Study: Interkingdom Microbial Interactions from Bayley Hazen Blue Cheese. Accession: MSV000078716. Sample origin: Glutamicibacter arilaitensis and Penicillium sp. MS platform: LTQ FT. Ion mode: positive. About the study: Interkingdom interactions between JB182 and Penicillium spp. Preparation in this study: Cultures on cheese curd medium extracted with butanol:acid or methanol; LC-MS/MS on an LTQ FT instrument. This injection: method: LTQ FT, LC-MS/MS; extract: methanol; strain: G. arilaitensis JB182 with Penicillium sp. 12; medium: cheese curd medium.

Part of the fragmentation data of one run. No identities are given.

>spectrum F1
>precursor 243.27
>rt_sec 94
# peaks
• (96.964;81)
• (129.061;129)
• (131.096;140)
• (133.050;188)
• (135.095;265)
• (139.055;106)
• (153.005;156)
• (154.865;92)
• (160.940;134)
• (180.978;202)
• (182.974;147)
• (185.152;112)
• (187.090;198)
• (197.054;425)
• (199.087;389)
• (201.143;336)
• (209.001;106)
• (210.843;107)
• (215.024;133)
• (216.148;100)
• (225.085;999)
• (226.075;196)
//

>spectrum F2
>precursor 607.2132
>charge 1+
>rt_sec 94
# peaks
• (295.097;234)
• (371.185;197)
• (385.249;173)
• (456.978;162)
• (509.285;322)
• (521.234;407)
• (521.917;768)
• (522.838;590)
• (535.302;230)
• (537.956;170)
• (543.887;459)
• (544.965;189)
• (547.090;172)
• (550.876;210)
• (560.220;265)
• (562.101;336)
• (569.413;156)
• (570.888;487)
• (587.693;233)
• (588.940;999)
• (589.913;580)
• (598.706;166)
//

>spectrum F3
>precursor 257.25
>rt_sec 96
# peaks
• (82.922;218)
• (88.955;956)
• (97.021;213)
• (100.954;233)
• (103.025;999)
• (107.028;223)
• (117.007;628)
• (125.083;204)
• (131.010;285)
• (135.097;293)
• (139.057;212)
• (145.010;318)
• (149.110;271)
• (153.045;193)
• (159.097;553)
• (163.058;320)
• (173.158;518)
• (177.155;307)
• (187.242;665)
• (201.140;597)
• (215.226;292)
• (239.141;258)
//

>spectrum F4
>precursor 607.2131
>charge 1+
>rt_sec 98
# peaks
• (295.310;167)
• (336.250;198)
• (473.222;172)
• (509.108;238)
• (521.215;595)
• (522.014;999)
• (522.982;742)
• (544.109;860)
• (561.299;242)
• (562.639;346)
• (566.100;220)
• (569.186;171)
• (570.025;245)
• (571.038;252)
• (575.455;227)
• (576.135;416)
• (579.247;218)
• (588.453;627)
• (589.131;659)
• (589.972;218)
• (592.824;211)
• (597.913;191)
//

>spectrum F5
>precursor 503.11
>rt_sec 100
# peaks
• (177.084;42)
• (221.008;118)
• (281.010;999)
• (283.017;35)
• (298.727;331)
• (341.037;114)
• (358.910;40)
• (415.047;290)
• (417.813;32)
• (459.304;30)
• (467.041;30)
• (484.583;36)
• (485.239;25)
//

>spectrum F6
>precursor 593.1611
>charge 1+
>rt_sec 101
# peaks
• (309.286;315)
• (354.958;252)
• (492.946;357)
• (495.162;342)
• (507.062;523)
• (507.969;987)
• (508.995;491)
• (519.967;233)
• (521.309;323)
• (526.023;273)
• (529.156;359)
• (529.926;859)
• (530.916;385)
• (532.939;313)
• (546.876;273)
• (548.331;453)
• (556.887;999)
• (561.202;575)
• (570.579;268)
• (574.104;473)
• (575.148;585)
• (584.461;259)
//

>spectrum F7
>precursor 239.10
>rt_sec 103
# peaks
• (88.895;122)
• (94.957;71)
• (106.939;134)
• (123.062;92)
• (132.997;804)
• (145.138;71)
• (151.019;127)
• (164.916;83)
• (169.061;80)
• (175.144;73)
• (177.003;267)
• (180.003;88)
• (180.805;100)
• (183.049;85)
• (191.238;158)
• (193.069;367)
• (195.129;266)
• (203.087;158)
• (208.820;90)
• (211.041;227)
• (221.157;999)
• (224.099;88)
//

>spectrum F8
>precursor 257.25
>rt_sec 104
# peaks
• (84.931;228)
• (88.944;741)
• (96.903;202)
• (101.010;219)
• (102.954;999)
• (116.949;586)
• (125.026;187)
• (131.104;187)
• (135.076;239)
• (145.066;348)
• (149.189;201)
• (159.132;426)
• (163.062;227)
• (173.209;418)
• (177.165;167)
• (187.197;551)
• (191.211;171)
• (195.207;165)
• (201.174;346)
• (215.153;235)
• (237.276;231)
• (239.207;255)
//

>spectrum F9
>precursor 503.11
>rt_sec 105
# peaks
• (177.154;54)
• (221.060;117)
• (238.858;31)
• (264.964;45)
• (281.120;999)
• (298.731;247)
• (309.150;23)
• (341.035;110)
• (353.356;21)
• (415.084;372)
• (417.816;63)
• (418.954;20)
• (439.929;50)
• (459.052;63)
• (467.103;46)
• (472.117;21)
• (483.862;24)
• (484.778;55)
• (485.465;84)
//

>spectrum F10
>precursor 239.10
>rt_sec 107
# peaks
• (80.886;78)
• (82.878;78)
• (84.912;67)
• (88.950;321)
• (102.015;69)
• (107.145;127)
• (120.941;139)
• (123.076;105)
• (133.118;999)
• (141.015;90)
• (145.059;184)
• (151.092;121)
• (177.048;214)
• (180.995;183)
• (192.982;602)
• (195.160;332)
• (203.204;320)
• (211.092;211)
• (221.055;798)
• (221.959;66)
• (224.244;76)
• (226.860;88)
//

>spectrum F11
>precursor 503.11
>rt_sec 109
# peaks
• (177.074;52)
• (220.989;131)
• (264.960;41)
• (281.120;999)
• (298.836;318)
• (341.151;116)
• (352.685;31)
• (369.356;25)
• (371.286;23)
• (405.235;39)
• (415.038;342)
• (418.021;54)
• (439.919;54)
• (459.177;37)
• (466.858;38)
• (484.336;36)
• (485.273;80)
• (493.716;22)
//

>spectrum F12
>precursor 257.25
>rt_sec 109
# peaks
• (82.989;208)
• (84.984;230)
• (88.938;858)
• (96.968;249)
• (100.994;188)
• (102.935;999)
• (108.937;196)
• (116.954;645)
• (131.023;315)
• (135.091;268)
• (139.014;189)
• (145.056;301)
• (149.078;425)
• (153.062;205)
• (159.069;286)
• (163.173;338)
• (173.075;530)
• (177.137;225)
• (187.173;635)
• (201.210;473)
• (215.159;211)
• (239.028;334)
//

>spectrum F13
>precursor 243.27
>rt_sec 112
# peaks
• (103.097;211)
• (129.066;102)
• (130.907;129)
• (132.945;109)
• (135.125;275)
• (139.065;122)
• (147.123;123)
• (152.923;120)
• (161.144;153)
• (163.110;132)
• (171.040;137)
• (173.191;242)
• (181.080;105)
• (183.069;254)
• (184.955;151)
• (187.110;127)
• (197.079;587)
• (199.049;227)
• (207.072;116)
• (215.008;194)
• (225.108;999)
• (226.031;110)
//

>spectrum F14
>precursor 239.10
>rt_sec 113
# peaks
• (80.966;126)
• (84.876;188)
• (88.963;518)
• (101.857;113)
• (131.130;123)
• (133.107;999)
• (139.130;125)
• (143.002;157)
• (145.038;275)
• (151.082;276)
• (162.950;101)
• (165.040;153)
• (169.080;161)
• (177.040;402)
• (181.047;110)
• (183.079;224)
• (193.183;636)
• (203.168;409)
• (207.063;122)
• (208.899;167)
• (210.856;255)
• (221.173;762)
//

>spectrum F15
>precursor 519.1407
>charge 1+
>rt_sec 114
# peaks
• (280.918;418)
• (282.043;606)
• (357.123;283)
• (405.384;154)
• (434.913;977)
• (435.896;679)
• (438.394;159)
• (457.024;634)
• (458.247;150)
• (473.149;147)
• (474.538;441)
• (475.205;173)
• (476.090;313)
• (481.860;173)
• (483.781;332)
• (484.777;173)
• (488.340;384)
• (499.834;201)
• (501.520;579)
• (502.244;999)
• (503.132;967)
• (504.145;536)
//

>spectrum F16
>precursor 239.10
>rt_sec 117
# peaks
• (88.883;355)
• (101.883;82)
• (106.986;183)
• (108.957;133)
• (110.900;67)
• (122.998;186)
• (133.072;999)
• (136.938;73)
• (145.057;103)
• (146.965;63)
• (151.097;105)
• (177.053;309)
• (179.223;78)
• (183.205;216)
• (191.005;65)
• (193.127;343)
• (195.085;260)
• (196.143;68)
• (197.129;196)
• (211.039;288)
• (221.125;976)
• (222.945;101)
//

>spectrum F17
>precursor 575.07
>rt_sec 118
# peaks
• (291.152;188)
• (357.337;225)
• (486.392;187)
• (489.763;999)
• (490.815;272)
• (492.237;177)
• (502.935;180)
• (509.038;214)
• (511.483;337)
• (512.097;220)
• (518.719;227)
• (528.727;231)
• (530.107;231)
• (531.041;237)
• (535.086;228)
• (536.473;182)
• (538.612;254)
• (539.357;240)
• (543.160;189)
• (556.344;537)
• (557.191;596)
• (558.156;185)
//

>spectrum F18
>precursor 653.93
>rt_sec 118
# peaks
• (283.332;999)
• (507.014;185)
• (549.319;169)
• (555.136;168)
• (567.895;635)
• (568.875;540)
• (569.710;149)
• (573.051;187)
• (588.038;204)
• (589.966;504)
• (590.928;410)
• (592.112;201)
• (594.439;153)
• (607.816;174)
• (608.971;331)
• (614.978;255)
• (616.939;175)
• (617.970;245)
• (621.937;204)
• (635.135;487)
• (636.077;404)
• (636.752;346)
//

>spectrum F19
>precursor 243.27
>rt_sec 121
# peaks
• (103.053;204)
• (108.972;164)
• (117.158;154)
• (128.934;221)
• (133.090;172)
• (135.125;304)
• (147.151;154)
• (155.065;230)
• (157.161;156)
• (159.131;184)
• (173.143;167)
• (176.925;160)
• (181.103;309)
• (183.002;433)
• (185.126;175)
• (197.144;632)
• (199.071;496)
• (201.067;309)
• (207.003;176)
• (215.008;220)
• (225.107;999)
• (226.123;314)
//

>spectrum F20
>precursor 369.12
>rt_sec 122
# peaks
• (146.940;106)
• (148.994;73)
• (281.054;999)
• (298.721;339)
• (327.149;52)
• (351.219;34)
//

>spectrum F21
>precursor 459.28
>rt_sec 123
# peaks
• (133.066;575)
• (176.967;999)
• (221.112;538)
• (265.164;570)
• (283.074;212)
• (295.275;851)
• (309.154;321)
• (323.289;330)
• (327.275;260)
• (353.273;286)
• (368.966;218)
• (371.214;578)
• (374.009;581)
• (396.002;473)
• (397.064;245)
• (402.091;205)
• (413.337;219)
• (415.089;674)
• (422.886;412)
• (440.050;254)
• (440.858;578)
• (442.268;200)
//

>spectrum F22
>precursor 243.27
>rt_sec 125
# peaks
• (103.048;156)
• (116.971;166)
• (119.127;149)
• (128.963;352)
• (135.105;382)
• (144.994;199)
• (159.144;140)
• (169.085;295)
• (173.048;268)
• (180.988;121)
• (182.964;670)
• (187.233;388)
• (197.095;641)
• (199.174;539)
• (200.151;154)
• (201.048;265)
• (206.975;161)
• (211.116;163)
• (215.104;472)
• (222.120;139)
• (225.051;999)
• (226.145;182)
//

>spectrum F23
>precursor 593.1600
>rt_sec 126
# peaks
• (267.307;143)
• (295.245;142)
• (354.899;145)
• (493.393;165)
• (503.164;247)
• (507.248;758)
• (508.001;999)
• (508.817;455)
• (519.022;215)
• (525.250;230)
• (529.822;657)
• (530.992;227)
• (532.704;137)
• (535.027;248)
• (548.312;239)
• (549.368;237)
• (556.953;500)
• (561.718;189)
• (563.125;138)
• (573.418;225)
• (574.378;225)
• (575.129;896)
//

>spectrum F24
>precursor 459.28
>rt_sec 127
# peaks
• (133.037;427)
• (177.093;633)
• (221.122;289)
• (265.145;497)
• (295.128;531)
• (309.099;379)
• (323.225;392)
• (327.267;306)
• (353.270;283)
• (362.143;166)
• (371.191;407)
• (374.056;453)
• (396.158;462)
• (400.480;160)
• (401.238;170)
• (413.133;228)
• (415.293;508)
• (422.945;201)
• (427.073;196)
• (436.368;175)
• (440.385;305)
• (441.268;999)
//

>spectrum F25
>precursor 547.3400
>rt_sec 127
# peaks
• (177.061;313)
• (264.991;189)
• (309.292;217)
• (333.198;196)
• (353.246;186)
• (357.053;152)
• (371.286;174)
• (441.172;150)
• (459.354;264)
• (461.804;635)
• (462.835;999)
• (483.940;514)
• (497.558;164)
• (501.504;160)
• (503.390;463)
• (510.935;252)
• (515.070;307)
• (528.526;363)
• (529.313;662)
• (530.262;481)
• (538.356;150)
• (539.182;185)
//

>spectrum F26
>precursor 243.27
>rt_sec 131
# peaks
• (103.063;163)
• (109.038;110)
• (123.026;153)
• (133.006;98)
• (134.987;250)
• (137.110;181)
• (153.154;93)
• (154.889;164)
• (159.156;214)
• (173.123;174)
• (180.919;107)
• (181.929;133)
• (182.981;180)
• (183.877;102)
• (186.117;90)
• (187.126;392)
• (197.121;607)
• (199.156;94)
• (201.135;140)
• (205.030;104)
• (215.199;169)
• (225.101;999)
//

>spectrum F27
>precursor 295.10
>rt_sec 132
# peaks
• (166.087;24)
• (206.994;999)
• (209.056;111)
• (221.047;23)
• (224.901;514)
• (227.029;35)
• (277.093;37)
//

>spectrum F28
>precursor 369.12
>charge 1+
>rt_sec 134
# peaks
• (147.011;109)
• (148.931;44)
• (281.018;999)
• (298.860;284)
• (327.150;57)
• (351.091;32)
//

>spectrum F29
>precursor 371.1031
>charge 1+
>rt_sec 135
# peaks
• (133.069;61)
• (177.102;52)
• (282.094;27)
• (283.058;107)
• (284.054;48)
• (300.841;22)
• (308.975;37)
• (327.163;20)
• (353.064;32)
• (354.084;27)
• (355.066;174)
• (356.143;999)
//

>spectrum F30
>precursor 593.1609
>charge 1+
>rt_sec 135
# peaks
• (355.209;359)
• (507.094;580)
• (507.914;695)
• (508.932;518)
• (520.961;183)
• (525.463;291)
• (526.455;168)
• (529.349;352)
• (530.065;574)
• (539.367;204)
• (546.584;200)
• (547.442;201)
• (549.225;159)
• (554.763;175)
• (556.365;226)
• (557.062;433)
• (561.010;247)
• (561.668;204)
• (570.317;189)
• (574.356;549)
• (575.178;999)
• (584.152;161)
//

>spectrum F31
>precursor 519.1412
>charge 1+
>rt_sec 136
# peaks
• (281.156;579)
• (282.157;599)
• (298.898;212)
• (299.863;237)
• (362.752;198)
• (373.200;187)
• (400.903;153)
• (415.510;151)
• (434.929;802)
• (435.970;252)
• (456.950;511)
• (458.330;180)
• (474.486;227)
• (489.031;162)
• (489.976;170)
• (491.085;144)
• (498.253;240)
• (501.251;470)
• (502.119;834)
• (503.137;999)
• (504.021;564)
• (511.217;240)
//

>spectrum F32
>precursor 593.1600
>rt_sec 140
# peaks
• (309.086;222)
• (355.158;358)
• (371.289;188)
• (507.213;761)
• (508.042;999)
• (509.005;564)
• (519.531;195)
• (524.334;395)
• (529.981;659)
• (531.072;220)
• (533.118;203)
• (534.826;243)
• (548.168;424)
• (549.251;256)
• (555.170;211)
• (556.938;186)
• (561.212;542)
• (562.071;232)
• (570.044;291)
• (574.354;575)
• (575.221;523)
• (576.141;198)
//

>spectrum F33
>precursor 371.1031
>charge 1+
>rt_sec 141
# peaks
• (133.027;36)
• (177.106;42)
• (283.132;116)
• (284.203;48)
• (300.865;22)
• (308.926;26)
• (353.150;33)
• (354.972;167)
• (356.022;999)
//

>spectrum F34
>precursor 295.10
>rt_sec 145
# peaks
• (166.134;26)
• (206.997;999)
• (209.042;117)
• (224.967;538)
• (226.891;25)
• (277.204;29)
//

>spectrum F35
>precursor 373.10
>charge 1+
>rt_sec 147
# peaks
• (283.213;25)
• (284.151;37)
• (285.153;38)
• (311.282;22)
• (354.375;37)
• (355.310;103)
• (356.228;108)
• (357.114;999)
//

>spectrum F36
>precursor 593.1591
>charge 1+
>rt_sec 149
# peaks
• (470.564;140)
• (479.290;191)
• (501.566;246)
• (507.059;655)
• (507.966;913)
• (508.922;412)
• (519.177;173)
• (523.354;183)
• (526.386;159)
• (529.780;999)
• (544.743;198)
• (548.237;325)
• (548.970;153)
• (555.033;183)
• (557.086;336)
• (560.705;168)
• (561.436;250)
• (570.443;137)
• (573.467;186)
• (574.515;433)
• (575.401;763)
• (576.608;143)
//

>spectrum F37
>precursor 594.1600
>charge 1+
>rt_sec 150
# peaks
• (311.326;200)
• (445.404;136)
• (447.086;135)
• (493.069;156)
• (508.324;316)
• (508.987;999)
• (509.928;363)
• (526.468;151)
• (530.930;620)
• (535.517;183)
• (545.165;298)
• (548.369;180)
• (549.462;235)
• (550.145;285)
• (551.388;159)
• (557.886;287)
• (558.864;143)
• (563.229;205)
• (575.424;421)
• (576.372;409)
• (577.204;616)
• (584.652;148)
//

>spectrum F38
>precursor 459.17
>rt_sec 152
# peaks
• (133.101;220)
• (177.128;589)
• (220.959;226)
• (295.248;999)
• (296.329;211)
• (309.118;177)
• (323.344;331)
• (341.000;216)
• (353.092;189)
• (369.098;246)
• (371.130;571)
• (373.112;233)
• (373.974;369)
• (396.075;400)
• (400.900;268)
• (413.491;217)
• (414.756;241)
• (415.379;417)
• (422.999;472)
• (440.748;645)
• (441.478;676)
• (449.146;206)
//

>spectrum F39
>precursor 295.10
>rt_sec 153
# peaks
• (166.045;22)
• (193.035;30)
• (206.986;999)
• (208.985;124)
• (224.980;524)
• (226.973;41)
• (277.268;40)
//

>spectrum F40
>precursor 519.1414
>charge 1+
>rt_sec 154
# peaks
• (281.054;744)
• (282.154;461)
• (300.046;227)
• (331.196;192)
• (390.994;231)
• (402.873;179)
• (422.048;186)
• (434.821;999)
• (435.890;526)
• (439.913;203)
• (449.001;204)
• (456.786;330)
• (482.222;231)
• (483.346;207)
• (488.316;279)
• (489.253;240)
• (491.845;244)
• (500.517;290)
• (501.652;646)
• (502.481;353)
• (503.307;765)
• (504.139;768)
//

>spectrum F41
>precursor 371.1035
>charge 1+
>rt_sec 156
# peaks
• (132.948;47)
• (147.015;21)
• (177.116;37)
• (282.144;34)
• (283.065;104)
• (284.177;48)
• (308.923;33)
• (327.149;24)
• (353.002;27)
• (354.050;27)
• (355.088;224)
• (356.040;999)
//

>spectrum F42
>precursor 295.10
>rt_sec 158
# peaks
• (166.159;31)
• (193.141;23)
• (207.099;999)
• (209.010;108)
• (224.931;553)
• (227.020;31)
• (247.218;22)
• (277.306;34)
//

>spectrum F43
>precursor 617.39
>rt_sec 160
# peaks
• (519.371;138)
• (520.634;306)
• (531.821;867)
• (532.894;533)
• (550.185;133)
• (553.917;476)
• (555.087;155)
• (557.002;160)
• (559.239;192)
• (571.816;197)
• (572.932;225)
• (573.875;163)
• (580.900;475)
• (581.909;200)
• (585.942;316)
• (598.116;260)
• (599.075;999)
• (599.874;449)
• (600.484;158)
• (605.278;136)
• (607.885;222)
• (608.766;206)
//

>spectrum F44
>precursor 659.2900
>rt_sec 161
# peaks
• (523.348;212)
• (542.406;227)
• (572.922;226)
• (573.907;999)
• (574.909;758)
• (585.817;219)
• (595.501;581)
• (596.304;276)
• (596.988;410)
• (613.965;309)
• (615.210;307)
• (620.862;263)
• (622.633;351)
• (623.411;221)
• (626.674;361)
• (627.414;376)
• (628.086;211)
• (637.639;234)
• (640.082;566)
• (640.964;714)
• (641.587;796)
• (642.407;211)
//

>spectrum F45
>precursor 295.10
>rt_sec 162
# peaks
• (166.082;28)
• (193.140;23)
• (207.079;999)
• (209.000;107)
• (224.983;456)
• (226.892;31)
• (277.049;28)
//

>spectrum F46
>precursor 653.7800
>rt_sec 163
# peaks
• (283.344;999)
• (415.108;191)
• (489.052;194)
• (507.209;316)
• (567.949;895)
• (568.952;936)
• (569.881;250)
• (589.966;802)
• (590.898;607)
• (594.948;236)
• (608.056;331)
• (608.779;231)
• (611.374;190)
• (616.902;523)
• (617.883;477)
• (621.250;238)
• (622.453;243)
• (623.457;190)
• (632.715;340)
• (635.036;921)
• (635.971;790)
• (636.962;417)
//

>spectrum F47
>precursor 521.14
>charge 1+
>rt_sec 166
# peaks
• (281.109;146)
• (282.056;135)
• (283.262;255)
• (357.250;304)
• (386.954;114)
• (435.827;999)
• (436.802;163)
• (452.751;185)
• (458.019;151)
• (461.023;216)
• (463.120;133)
• (468.355;232)
• (474.903;192)
• (475.680;167)
• (477.577;115)
• (485.063;138)
• (489.745;124)
• (499.408;170)
• (502.399;438)
• (503.135;791)
• (504.919;340)
• (511.726;269)
//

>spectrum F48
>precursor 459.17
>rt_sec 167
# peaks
• (132.971;305)
• (177.093;999)
• (221.083;571)
• (239.149;218)
• (265.147;180)
• (283.069;180)
• (295.290;755)
• (309.145;367)
• (312.843;336)
• (323.197;216)
• (327.275;202)
• (371.277;393)
• (373.342;288)
• (374.096;548)
• (375.050;182)
• (395.895;185)
• (399.051;274)
• (415.193;664)
• (421.460;212)
• (423.015;240)
• (440.313;224)
• (441.163;768)
//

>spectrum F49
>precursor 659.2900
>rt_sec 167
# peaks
• (391.206;188)
• (559.689;163)
• (560.868;171)
• (568.844;258)
• (573.220;324)
• (573.911;777)
• (574.862;941)
• (577.854;171)
• (590.876;209)
• (595.823;788)
• (596.874;186)
• (599.819;178)
• (616.316;190)
• (619.436;163)
• (622.402;245)
• (623.365;219)
• (627.471;327)
• (636.214;161)
• (640.093;630)
• (641.166;999)
• (642.133;269)
• (650.047;321)
//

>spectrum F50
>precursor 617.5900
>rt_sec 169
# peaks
• (425.173;167)
• (474.029;144)
• (491.759;142)
• (498.989;275)
• (506.200;163)
• (516.156;214)
• (527.970;147)
• (531.851;999)
• (532.945;733)
• (537.062;138)
• (553.913;300)
• (554.952;621)
• (571.888;258)
• (573.117;211)
• (574.169;145)
• (580.396;169)
• (581.095;559)
• (585.048;213)
• (585.855;178)
• (587.700;166)
• (599.074;769)
• (600.189;384)
//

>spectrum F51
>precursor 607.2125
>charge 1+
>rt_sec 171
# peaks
• (369.221;151)
• (505.127;145)
• (519.147;229)
• (522.196;493)
• (522.856;999)
• (523.800;602)
• (534.714;138)
• (540.794;132)
• (545.000;773)
• (545.729;510)
• (561.227;154)
• (563.190;168)
• (564.162;161)
• (566.257;156)
• (571.435;194)
• (572.109;320)
• (575.442;179)
• (576.324;572)
• (577.437;195)
• (589.368;569)
• (590.346;783)
• (591.279;651)
//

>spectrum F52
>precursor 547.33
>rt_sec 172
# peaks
• (175.146;107)
• (177.116;234)
• (220.968;229)
• (265.156;113)
• (309.092;228)
• (353.180;158)
• (371.230;119)
• (449.245;114)
• (459.362;158)
• (461.770;554)
• (462.941;543)
• (483.301;119)
• (484.014;297)
• (485.206;111)
• (487.054;123)
• (501.338;177)
• (503.258;140)
• (510.704;189)
• (511.588;111)
• (515.724;206)
• (529.150;999)
• (530.309;134)
//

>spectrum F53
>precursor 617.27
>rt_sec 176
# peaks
• (425.147;168)
• (452.479;146)
• (474.013;146)
• (490.151;155)
• (499.094;135)
• (500.112;223)
• (529.317;134)
• (531.799;320)
• (532.801;285)
• (553.151;152)
• (554.089;280)
• (555.055;146)
• (559.855;181)
• (561.540;129)
• (572.776;220)
• (579.842;183)
• (580.859;301)
• (595.961;167)
• (597.752;145)
• (598.404;315)
• (599.128;999)
• (600.320;229)
//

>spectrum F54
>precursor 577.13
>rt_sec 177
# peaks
• (193.135;668)
• (221.180;473)
• (281.194;336)
• (321.061;191)
• (355.164;999)
• (375.134;154)
• (401.101;126)
• (415.065;422)
• (419.133;127)
• (488.500;127)
• (492.056;248)
• (492.952;441)
• (510.118;139)
• (514.853;152)
• (518.652;134)
• (533.166;556)
• (534.134;140)
• (541.204;298)
• (545.230;144)
• (558.220;257)
• (559.225;458)
• (560.085;204)
//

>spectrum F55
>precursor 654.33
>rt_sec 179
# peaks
• (283.347;288)
• (489.743;78)
• (490.475;63)
• (518.814;71)
• (535.130;64)
• (536.368;63)
• (555.307;95)
• (556.318;107)
• (568.794;359)
• (569.835;289)
• (586.868;60)
• (590.358;121)
• (591.007;277)
• (591.937;171)
• (609.165;63)
• (610.261;120)
• (617.928;162)
• (618.906;136)
• (622.621;62)
• (635.277;151)
• (636.121;202)
• (637.253;999)
//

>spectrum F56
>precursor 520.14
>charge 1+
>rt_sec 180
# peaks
• (241.133;175)
• (261.062;146)
• (281.161;582)
• (282.071;430)
• (341.017;233)
• (370.124;134)
• (433.048;147)
• (434.946;270)
• (457.081;350)
• (462.115;148)
• (474.059;151)
• (475.112;176)
• (475.837;180)
• (477.113;131)
• (487.448;151)
• (488.458;317)
• (501.374;179)
• (502.260;604)
• (503.200;999)
• (504.064;730)
• (511.051;137)
• (511.802;161)
//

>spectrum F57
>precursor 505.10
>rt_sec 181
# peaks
• (223.275;156)
• (281.112;605)
• (282.297;391)
• (283.139;999)
• (298.842;380)
• (299.862;167)
• (300.822;261)
• (343.021;311)
• (358.132;181)
• (371.091;119)
• (385.286;224)
• (415.129;195)
• (416.985;747)
• (419.929;260)
• (442.002;365)
• (443.167;104)
• (460.005;179)
• (468.774;126)
• (486.494;184)
• (487.426;599)
• (488.326;119)
• (489.191;271)
//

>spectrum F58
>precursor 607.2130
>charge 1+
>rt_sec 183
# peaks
• (295.291;148)
• (445.212;175)
• (461.482;160)
• (495.387;156)
• (522.851;999)
• (523.795;415)
• (533.981;157)
• (544.832;639)
• (545.686;326)
• (548.996;131)
• (551.169;312)
• (563.010;237)
• (563.840;225)
• (565.317;175)
• (569.509;244)
• (571.834;386)
• (572.859;145)
• (576.715;202)
• (589.295;593)
• (590.105;334)
• (591.062;429)
• (598.908;147)
//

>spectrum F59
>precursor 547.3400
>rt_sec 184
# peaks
• (176.870;225)
• (221.142;239)
• (265.111;316)
• (309.150;485)
• (415.224;346)
• (441.367;240)
• (442.014;202)
• (459.266;253)
• (461.848;952)
• (462.857;999)
• (483.811;789)
• (485.127;260)
• (501.440;286)
• (502.660;329)
• (503.369;601)
• (510.846;412)
• (515.373;315)
• (516.197;225)
• (528.824;852)
• (529.491;746)
• (530.180;324)
• (538.590;188)
//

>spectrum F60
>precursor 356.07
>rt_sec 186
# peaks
• (267.004;999)
• (267.982;637)
• (284.881;407)
• (285.897;244)
• (339.115;39)
• (340.021;42)
//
